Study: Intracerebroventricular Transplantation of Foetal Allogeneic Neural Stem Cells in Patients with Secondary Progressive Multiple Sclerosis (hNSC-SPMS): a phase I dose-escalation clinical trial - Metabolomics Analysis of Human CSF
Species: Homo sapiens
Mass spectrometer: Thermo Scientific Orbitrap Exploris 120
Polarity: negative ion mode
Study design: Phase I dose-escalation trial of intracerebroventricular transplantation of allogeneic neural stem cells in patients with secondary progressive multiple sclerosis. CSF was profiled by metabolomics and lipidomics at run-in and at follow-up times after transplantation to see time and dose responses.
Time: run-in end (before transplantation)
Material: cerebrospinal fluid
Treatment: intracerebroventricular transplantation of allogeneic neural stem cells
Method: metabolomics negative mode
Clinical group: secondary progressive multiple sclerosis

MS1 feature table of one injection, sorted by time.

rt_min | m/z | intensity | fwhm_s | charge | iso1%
0.74 | 75.009 | 8.0e5 | 6 | - | -
0.74 | 508.965 | 6.6e5 | 7 | - | -
0.74 | 682.974 | 5.7e5 | 6 | - | -
0.74 | 706.935 | 3.9e5 | 6 | - | -
0.74 | 288.989 | 3.4e5 | 4 | - | -
0.74 | 565.940 | 3.3e5 | 5 | - | -
0.74 | 625.940 | 2.8e5 | 6 | - | -
0.74 | 701.933 | 2.3e5 | 4 | - | -
0.74 | 600.464 | 2.1e5 | 5 | - | -
0.74 | 607.949 | 2.0e5 | 2 | - | -
0.74 | 619.930 | 1.9e5 | 1 | - | -
0.74 | 712.984 | 1.8e5 | 2 | - | -
0.74 | 510.980 | 1.8e5 | 7 | - | -
0.74 | 452.995 | 1.8e5 | 4 | - | -
0.74 | 816.930 | 1.8e5 | 4 | - | -
0.74 | 428.022 | 8.9e5 | 6 | 1 | 21
0.74 | 659.952 | 7.0e5 | 6 | - | -
0.74 | 826.915 | 5.8e5 | 5 | - | -
0.74 | 510.025 | 5.1e5 | 6 | - | -
0.74 | 828.931 | 3.1e5 | 3 | - | -
0.74 | 861.917 | 2.8e5 | 5 | - | -
0.74 | 594.961 | 2.7e5 | 6 | - | -
0.74 | 672.971 | 2.7e5 | 8 | - | -
0.74 | 551.953 | 2.7e5 | 5 | - | -
0.74 | 525.017 | 2.5e5 | 4 | - | -
0.74 | 494.949 | 2.5e5 | 8 | - | -
0.74 | 936.912 | 2.4e5 | 6 | - | -
0.74 | 686.937 | 2.4e5 | 1 | - | -
0.74 | 696.958 | 2.3e5 | 2 | - | -
0.74 | 221.002 | 2.1e5 | 4 | - | -
0.74 | 619.957 | 1.9e5 | 1 | - | -
0.74 | 674.452 | 1.8e5 | 2 | - | -
0.74 | 694.448 | 1.6e5 | 2 | - | -
0.74 | 518.967 | 1.0e6 | 7 | - | -
0.74 | 346.019 | 9.8e5 | 7 | 1 | 25
0.74 | 91.022 | 9.6e5 | 6 | - | -
0.74 | 436.964 | 7.8e5 | 8 | - | -
0.74 | 868.925 | 7.4e5 | 6 | 1 | 42
0.74 | 681.963 | 5.3e5 | 6 | - | -
0.74 | 892.886 | 4.5e5 | 5 | - | -
0.74 | 767.934 | 3.3e5 | 6 | - | -
0.74 | 607.472 | 3.0e5 | 5 | - | -
0.74 | 576.952 | 2.9e5 | 7 | - | -
0.74 | 763.965 | 2.8e5 | 5 | - | -
0.74 | 966.959 | 2.4e5 | 6 | - | -
0.74 | 592.449 | 2.3e5 | 4 | - | -
0.74 | 894.902 | 2.2e5 | 5 | - | -
0.74 | 660.931 | 2.1e5 | 2 | - | -
0.74 | 525.469 | 2.0e5 | 4 | - | -
0.74 | 736.896 | 1.9e5 | 2 | - | -
0.74 | 734.923 | 1.9e5 | 4 | - | -
0.74 | 612.445 | 1.8e5 | 2 | - | -
0.75 | 314.969 | 1.1e6 | 8 | - | -
0.75 | 788.938 | 3.3e5 | 6 | - | -
0.75 | 614.958 | 3.1e5 | 5 | - | -
0.75 | 712.963 | 2.8e5 | 8 | - | -
0.75 | 562.926 | 2.7e5 | 5 | - | -
0.75 | 529.940 | 2.5e5 | 5 | - | -
0.75 | 707.943 | 2.3e5 | 6 | - | -
0.75 | 621.470 | 2.3e5 | 6 | - | -
0.75 | 412.992 | 2.0e5 | 5 | - | -
0.75 | 601.975 | 2.0e5 | 2 | - | -
0.75 | 852.892 | 1.9e5 | 4 | - | -
0.75 | 604.935 | 1.8e5 | 6 | - | -
0.75 | 799.910 | 1.8e5 | 5 | - | -
0.75 | 698.919 | 1.7e5 | 2 | - | -
0.75 | 300.953 | 1.7e5 | 2 | - | -
0.75 | 326.966 | 1.6e5 | 5 | - | -
0.75 | 900.930 | 1.6e5 | 4 | - | -
0.75 | 556.944 | 8.1e5 | 6 | - | -
0.75 | 734.947 | 2.9e5 | 5 | - | -
0.75 | 642.912 | 2.4e5 | 5 | - | -
0.75 | 701.456 | 2.3e5 | 5 | - | -
0.75 | 615.908 | 2.1e5 | 5 | - | -
0.75 | 653.446 | 2.1e5 | 4 | - | -
0.75 | 825.889 | 1.3e5 | 2 | - | -
0.76 | 622.916 | 8.9e5 | 6 | 1 | 46
0.76 | 620.968 | 6.2e5 | 6 | - | -
0.76 | 644.929 | 5.2e5 | 5 | - | -
0.76 | 630.932 | 4.8e5 | 5 | - | -
0.76 | 524.968 | 4.6e5 | 6 | - | -
0.76 | 630.960 | 4.0e5 | 7 | - | -
0.76 | 696.932 | 3.8e5 | 6 | - | -
0.76 | 517.959 | 3.4e5 | 6 | - | -
0.76 | 765.917 | 3.3e5 | 5 | - | -
0.76 | 794.938 | 3.2e5 | 4 | - | -
0.76 | 640.935 | 3.0e5 | 3 | - | -
0.76 | 713.437 | 2.9e5 | 3 | - | -
0.76 | 124.002 | 2.8e5 | 7 | - | -
0.76 | 100.010 | 2.7e5 | 6 | - | -
0.76 | 608.900 | 2.5e5 | 6 | - | -
0.76 | 346.974 | 2.4e5 | 5 | - | -
0.76 | 722.967 | 2.4e5 | 3 | - | -
0.76 | 880.906 | 2.3e5 | 3 | - | -
0.76 | 672.435 | 2.2e5 | 5 | - | -
0.76 | 581.914 | 2.2e5 | 5 | - | -
0.76 | 730.896 | 2.1e5 | 6 | - | -
0.76 | 676.906 | 2.1e5 | 5 | - | -
0.76 | 720.922 | 2.1e5 | 4 | - | -
0.76 | 637.922 | 2.1e5 | 2 | - | -
0.76 | 537.450 | 2.0e5 | 3 | - | -
0.76 | 818.927 | 1.9e5 | 6 | - | -
0.76 | 754.438 | 1.8e5 | 3 | - | -
0.76 | 856.945 | 1.7e5 | 2 | - | -
0.76 | 531.957 | 1.6e5 | 2 | - | -
0.76 | 762.961 | 1.2e6 | 6 | - | -
0.76 | 565.969 | 1.1e6 | 6 | - | -
0.76 | 639.957 | 9.5e5 | 6 | - | -
0.76 | 586.974 | 9.4e5 | 6 | 1 | 33
0.76 | 577.949 | 9.3e5 | 4 | - | -
0.76 | 618.951 | 9.1e5 | 5 | - | -
0.76 | 182.989 | 7.2e5 | 10 | - | -
0.76 | 354.961 | 6.8e5 | 8 | - | -
0.76 | 504.971 | 6.5e5 | 6 | - | -
0.76 | 774.942 | 5.2e5 | 4 | - | -
0.76 | 538.965 | 5.1e5 | 6 | - | -
0.76 | 164.978 | 4.7e5 | 5 | - | -
0.76 | 182.013 | 4.6e5 | 7 | - | -
0.76 | 705.926 | 4.4e5 | 5 | - | -
0.76 | 662.909 | 4.1e5 | 6 | - | -
0.76 | 483.966 | 4.1e5 | 3 | - | -
0.76 | 772.906 | 3.8e5 | 6 | - | -
0.76 | 624.932 | 3.8e5 | 6 | - | -
0.76 | 820.917 | 2.8e5 | 4 | - | -
0.76 | 546.474 | 2.6e5 | 6 | - | -
0.76 | 497.963 | 2.3e5 | 6 | - | -
0.76 | 611.437 | 2.0e5 | 5 | - | -
0.76 | 517.453 | 1.6e5 | 2 | - | -
0.76 | 494.995 | 1.5e5 | 3 | - | -
0.76 | 544.935 | 1.4e5 | 2 | - | -
0.76 | 314.078 | 1.3e5 | 3 | - | -
0.77 | 638.947 | 1.2e6 | 6 | - | -
0.77 | 692.938 | 7.5e5 | 5 | 2 | 45
0.77 | 611.943 | 6.3e5 | 5 | - | -
0.77 | 728.880 | 4.2e5 | 5 | - | -
0.77 | 664.925 | 4.0e5 | 5 | - | -
0.77 | 726.932 | 3.8e5 | 5 | - | -
0.77 | 685.931 | 3.8e5 | 6 | 2 | 47
0.77 | 787.928 | 3.5e5 | 5 | - | -
0.77 | 566.471 | 3.2e5 | 4 | - | -
0.77 | 758.909 | 3.2e5 | 2 | - | -
0.77 | 779.914 | 3.1e5 | 6 | - | -
0.77 | 697.994 | 3.0e5 | 6 | - | -
0.77 | 648.474 | 3.0e5 | 5 | - | -
0.77 | 757.901 | 2.9e5 | 4 | - | -
0.77 | 729.947 | 2.8e5 | 5 | - | -
0.77 | 475.950 | 2.6e5 | 3 | - | -
0.77 | 618.922 | 2.5e5 | 4 | - | -
0.77 | 791.895 | 2.4e5 | 4 | - | -
0.77 | 578.451 | 2.3e5 | 5 | - | -
0.77 | 512.987 | 2.3e5 | 3 | - | -
0.77 | 633.450 | 2.3e5 | 5 | - | -
0.77 | 750.981 | 2.1e5 | 3 | - | -
0.77 | 678.923 | 2.0e5 | 3 | - | -
0.77 | 717.908 | 1.9e5 | 4 | - | -
0.77 | 811.889 | 1.9e5 | 4 | - | -
0.77 | 855.910 | 1.8e5 | 3 | - | -
0.77 | 682.467 | 1.7e5 | 4 | - | -
0.77 | 580.468 | 1.6e5 | 3 | - | -
0.77 | 706.429 | 1.5e5 | 2 | - | -
0.77 | 505.473 | 1.3e5 | 4 | - | -
0.77 | 627.976 | 8.6e5 | 6 | - | -
0.77 | 802.953 | 7.8e5 | 6 | - | -
0.77 | 591.947 | 6.2e5 | 6 | - | -
0.77 | 673.950 | 5.5e5 | 6 | - | -
0.77 | 745.921 | 4.4e5 | 4 | - | -
0.77 | 570.942 | 4.1e5 | 6 | - | -
0.77 | 950.928 | 3.7e5 | 6 | - | -
0.77 | 683.914 | 3.4e5 | 5 | - | -
0.77 | 690.903 | 3.2e5 | 6 | - | -
0.77 | 553.988 | 2.9e5 | 5 | - | -
0.77 | 587.476 | 2.8e5 | 6 | 2 | 109
0.77 | 794.910 | 2.4e5 | 5 | - | -
0.77 | 659.924 | 2.3e5 | 5 | - | -
0.77 | 750.893 | 2.1e5 | 4 | - | -
0.77 | 534.941 | 2.0e5 | 5 | - | -
0.77 | 599.934 | 2.0e5 | 5 | - | -
0.77 | 909.925 | 1.9e5 | 6 | - | -
0.77 | 495.946 | 1.8e5 | 4 | - | -
0.77 | 577.921 | 1.6e5 | 4 | - | -
0.77 | 823.931 | 1.6e5 | 5 | - | -
0.78 | 704.919 | 1.1e6 | 6 | - | -
0.78 | 545.973 | 8.9e5 | 6 | - | -
0.78 | 610.935 | 6.4e5 | 5 | - | -
0.78 | 603.928 | 4.0e5 | 6 | - | -
0.78 | 738.913 | 3.2e5 | 6 | - | -
0.78 | 647.943 | 3.2e5 | 6 | - | -
0.78 | 741.956 | 3.2e5 | 6 | 2 | 45
0.78 | 558.455 | 2.8e5 | 5 | - | -
0.78 | 652.439 | 2.6e5 | 5 | - | -
0.78 | 601.911 | 2.4e5 | 3 | - | -
0.78 | 553.960 | 2.3e5 | 5 | - | -
0.78 | 860.937 | 2.2e5 | 6 | - | -
0.78 | 476.958 | 2.0e5 | 4 | - | -
0.78 | 234.981 | 1.8e5 | 8 | - | -
0.78 | 876.913 | 1.8e5 | 4 | - | -
0.78 | 722.461 | 1.7e5 | 3 | - | -
0.78 | 842.888 | 1.7e5 | 3 | - | -
0.78 | 696.960 | 1.3e5 | 2 | - | -
0.78 | 558.961 | 8.2e5 | 5 | - | -
